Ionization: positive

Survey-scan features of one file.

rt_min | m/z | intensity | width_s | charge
11.53 | 184.983 | 1.6e1 | 6 | -
11.53 | 840.416 | 1.4e1 | 4 | -
11.53 | 115.966 | 1.4e1 | 6 | -
11.53 | 1061.563 | 3.6e1 | 4 | -
11.54 | 992.517 | 8.5e1 | 4 | -
11.54 | 287.619 | 5.5e1 | 8 | -
11.54 | 634.154 | 4.2e1 | 3 | -
11.54 | 548.761 | 3.8e1 | 7 | -
11.54 | 619.215 | 3.4e1 | 6 | -
11.54 | 502.283 | 3.0e1 | 7 | -
11.55 | 546.747 | 5.9e1 | 4 | 1
11.55 | 111.523 | 2.1e1 | 30 | -
11.56 | 412.186 | 8.4e1 | 9 | -
11.56 | 562.253 | 3.6e1 | 4 | -
11.56 | 573.203 | 2.9e1 | 9 | -
11.56 | 805.879 | 1.9e1 | 5 | -
11.56 | 143.965 | 1.7e1 | 11 | -
11.57 | 545.755 | 7.3e1 | 3 | -
11.57 | 544.753 | 5.2e1 | 4 | -
11.57 | 804.381 | 2.5e1 | 3 | 2
11.57 | 1087.470 | 2.4e1 | 5 | -
11.58 | 601.219 | 7.8e1 | 8 | -
11.58 | 1054.519 | 3.8e1 | 2 | -
11.58 | 1151.415 | 2.9e1 | 5 | 1
11.58 | 839.424 | 2.7e1 | 8 | -
11.58 | 572.203 | 2.4e1 | 8 | -
11.59 | 601.228 | 7.6e1 | 6 | -
11.59 | 516.287 | 3.0e1 | 6 | -
11.59 | 1115.495 | 3.0e1 | 3 | -
11.59 | 802.878 | 2.8e1 | 4 | -
11.59 | 801.869 | 2.4e1 | 3 | -
11.59 | 1083.433 | 2.3e1 | 5 | -
11.59 | 1046.586 | 2.0e1 | 5 | -
11.59 | 569.203 | 8.3e1 | 7 | 1
11.59 | 633.154 | 8.2e1 | 8 | -
11.59 | 632.152 | 4.6e1 | 3 | -
11.59 | 423.256 | 2.9e1 | 4 | -
11.59 | 407.164 | 2.7e1 | 7 | -
11.60 | 1147.404 | 4.3e1 | 2 | -
11.60 | 1082.458 | 3.2e1 | 5 | -
11.60 | 802.391 | 1.9e1 | 4 | -
11.60 | 585.238 | 1.7e1 | 5 | -
11.61 | 311.015 | 3.6e1 | 6 | -
11.61 | 610.204 | 3.3e1 | 6 | -
11.61 | 465.164 | 2.6e1 | 3 | -
11.61 | 554.257 | 2.2e1 | 6 | -
11.61 | 799.374 | 1.9e1 | 4 | -
11.62 | 515.287 | 8.7e1 | 7 | -
11.62 | 544.244 | 8.5e1 | 4 | -
11.62 | 543.749 | 7.5e1 | 5 | 2
11.62 | 542.244 | 6.9e1 | 4 | 2
11.62 | 243.205 | 6.9e1 | 6 | -
11.62 | 471.203 | 5.0e1 | 4 | -
11.62 | 717.126 | 1.4e1 | 3 | -
11.63 | 511.217 | 7.2e1 | 7 | -
11.63 | 543.744 | 7.2e1 | 7 | -
11.63 | 571.203 | 6.1e1 | 8 | -
11.63 | 800.373 | 4.1e1 | 4 | -
11.63 | 516.298 | 2.4e1 | 4 | -
11.64 | 309.198 | 3.5e1 | 9 | -
11.64 | 479.264 | 2.8e1 | 4 | -
11.64 | 1086.447 | 1.4e1 | 5 | -
11.64 | 286.108 | 3.1e1 | 5 | -
11.64 | 184.988 | 1.8e1 | 3 | -
11.65 | 287.109 | 1.6e1 | 3 | 1
11.67 | 130.970 | 1.5e1 | 3 | -
11.67 | 583.385 | 1.4e1 | 6 | -
11.69 | 839.426 | 2.8e1 | 3 | -
11.70 | 619.245 | 5.2e1 | 3 | -
11.70 | 338.269 | 3.8e1 | 7 | -
11.70 | 115.967 | 2.6e1 | 3 | -
11.71 | 158.965 | 4.8e1 | 15 | -
11.71 | 182.979 | 1.6e1 | 2 | -
11.72 | 110.023 | 3.2e1 | 18 | -
11.72 | 158.003 | 2.7e1 | 14 | -
11.73 | 350.146 | 1.6e1 | 4 | -
11.74 | 524.250 | 4.6e1 | 7 | -
11.74 | 335.134 | 3.0e1 | 4 | -
11.74 | 521.306 | 2.3e1 | 6 | -
11.75 | 158.961 | 4.6e1 | 11 | -
11.75 | 280.230 | 7.6e1 | 7 | 1
11.75 | 525.246 | 1.4e1 | 3 | -
11.76 | 1102.462 | 2.2e1 | 3 | -
11.76 | 479.274 | 1.5e1 | 5 | -
11.77 | 504.244 | 3.6e1 | 6 | -
11.77 | 110.025 | 3.4e1 | 5 | -
11.77 | 130.012 | 1.5e1 | 6 | -
11.78 | 478.262 | 4.2e1 | 6 | -
11.79 | 455.273 | 3.5e1 | 5 | -
11.80 | 139.991 | 3.6e1 | 6 | -
11.80 | 115.969 | 2.7e1 | 23 | -
11.80 | 1103.212 | 2.0e1 | 8 | -
11.81 | 1102.969 | 2.7e1 | 7 | -
11.82 | 141.959 | 3.1e1 | 5 | -
11.83 | 494.303 | 2.8e1 | 9 | -
11.85 | 113.969 | 3.4e1 | 30 | -
11.86 | 128.955 | 2.2e1 | 26 | -
11.86 | 112.521 | 1.5e1 | 6 | -
11.87 | 529.223 | 8.3e1 | 7 | -
11.87 | 282.083 | 1.4e1 | 4 | -
11.88 | 561.157 | 2.9e1 | 6 | -
11.88 | 939.424 | 1.8e1 | 5 | -
11.89 | 253.042 | 4.3e1 | 7 | -
11.89 | 465.241 | 3.1e1 | 6 | -
11.89 | 471.110 | 2.3e1 | 5 | -
11.89 | 337.259 | 2.2e1 | 6 | -
11.89 | 279.089 | 1.5e1 | 5 | -
11.90 | 560.147 | 3.4e1 | 6 | -
11.90 | 523.233 | 2.9e1 | 5 | -
11.90 | 530.215 | 2.5e1 | 5 | -
11.90 | 158.000 | 1.9e1 | 6 | -
11.90 | 366.353 | 1.8e1 | 4 | -
11.91 | 433.210 | 7.8e1 | 5 | -
11.91 | 141.967 | 4.7e1 | 4 | -
11.91 | 139.989 | 4.5e1 | 11 | -
11.91 | 563.151 | 3.1e1 | 3 | -
11.91 | 491.236 | 1.9e1 | 4 | -
11.91 | 113.019 | 1.9e1 | 24 | -
11.91 | 158.008 | 2.2e1 | 4 | -
11.93 | 839.414 | 3.2e1 | 4 | -
11.94 | 434.223 | 2.3e1 | 3 | -
11.95 | 455.191 | 3.2e1 | 6 | -
11.95 | 113.971 | 3.0e1 | 8 | -
11.95 | 141.000 | 1.7e1 | 7 | -
11.97 | 415.206 | 3.1e1 | 5 | -
11.97 | 130.968 | 1.6e1 | 6 | -
11.97 | 261.214 | 3.8e1 | 5 | -
11.97 | 840.432 | 1.6e1 | 6 | -
11.97 | 241.880 | 1.4e1 | 4 | -
11.99 | 366.357 | 1.9e1 | 7 | -
12.00 | 484.356 | 1.9e1 | 3 | -
12.01 | 356.138 | 1.6e1 | 4 | -
12.02 | 424.345 | 1.5e1 | 4 | -
12.02 | 445.290 | 2.6e1 | 4 | -
12.02 | 331.276 | 2.2e1 | 5 | -
12.02 | 440.336 | 2.1e1 | 3 | -
12.03 | 158.962 | 3.9e1 | 8 | -
12.03 | 677.318 | 3.7e1 | 5 | -
12.04 | 356.133 | 1.7e1 | 6 | -
12.05 | 357.249 | 4.8e1 | 8 | -
12.05 | 158.009 | 2.0e1 | 4 | -
12.05 | 415.276 | 1.5e1 | 5 | -
12.06 | 158.004 | 2.0e1 | 7 | -
12.06 | 140.999 | 1.9e1 | 11 | -
12.07 | 158.966 | 4.6e1 | 6 | -
12.07 | 336.292 | 2.3e1 | 4 | -
12.07 | 141.993 | 1.4e1 | 5 | -
12.08 | 380.310 | 2.2e1 | 6 | -
12.08 | 130.973 | 1.4e1 | 7 | -
12.09 | 476.249 | 3.7e1 | 5 | -
12.10 | 436.257 | 6.2e1 | 6 | -
12.10 | 143.962 | 2.8e1 | 12 | -
12.10 | 115.973 | 2.3e1 | 3 | -
12.13 | 130.970 | 1.9e1 | 7 | -
12.14 | 619.244 | 6.1e1 | 5 | -
12.14 | 499.315 | 4.3e1 | 3 | -
12.14 | 139.993 | 3.9e1 | 3 | -
12.14 | 498.589 | 1.6e1 | 3 | -
12.15 | 949.550 | 2.8e1 | 4 | -
12.16 | 111.524 | 3.6e1 | 29 | -
12.16 | 186.976 | 2.7e1 | 5 | -
12.17 | 337.259 | 5.0e1 | 10 | -
12.17 | 653.174 | 3.2e1 | 5 | -
12.18 | 598.252 | 6.4e1 | 3 | 1
12.18 | 480.282 | 4.8e1 | 7 | -
12.18 | 595.208 | 1.9e1 | 6 | -
12.18 | 128.955 | 1.5e1 | 3 | -
12.19 | 297.136 | 3.2e1 | 4 | -
12.19 | 158.006 | 2.8e1 | 6 | -
12.20 | 145.951 | 1.5e1 | 4 | -
12.20 | 928.489 | 1.4e1 | 3 | -
12.21 | 186.969 | 2.4e1 | 3 | -
12.21 | 336.245 | 2.1e1 | 4 | -
12.23 | 158.962 | 4.0e1 | 12 | -
12.24 | 415.205 | 8.8e1 | 8 | 1
12.24 | 433.210 | 8.4e1 | 12 | -
12.24 | 261.216 | 3.6e1 | 9 | -
12.24 | 295.215 | 2.0e1 | 8 | -
12.24 | 839.429 | 3.4e1 | 29 | -
12.24 | 115.967 | 2.2e1 | 6 | -
12.24 | 128.951 | 1.5e1 | 4 | -
12.24 | 145.957 | 1.5e1 | 3 | -
12.25 | 434.221 | 2.3e1 | 5 | -
12.26 | 113.968 | 3.2e1 | 19 | -
12.28 | 143.962 | 3.6e1 | 9 | -
12.28 | 840.452 | 1.5e1 | 6 | -
12.29 | 335.243 | 6.7e1 | 16 | -
12.29 | 182.961 | 2.4e1 | 8 | -
12.30 | 112.521 | 2.3e1 | 10 | -
12.30 | 336.257 | 1.8e1 | 6 | -
12.31 | 139.989 | 5.3e1 | 8 | -
12.31 | 110.023 | 3.1e1 | 33 | -
12.31 | 156.992 | 1.4e1 | 4 | -
12.32 | 100.019 | 1.5e1 | 16 | -
12.33 | 139.993 | 4.6e1 | 9 | -
12.34 | 184.985 | 4.1e1 | 31 | -
12.34 | 101.076 | 1.4e1 | 5 | -
12.35 | 141.989 | 2.2e1 | 6 | -
12.37 | 140.996 | 2.3e1 | 14 | -
12.41 | 357.276 | 1.6e1 | 5 | -
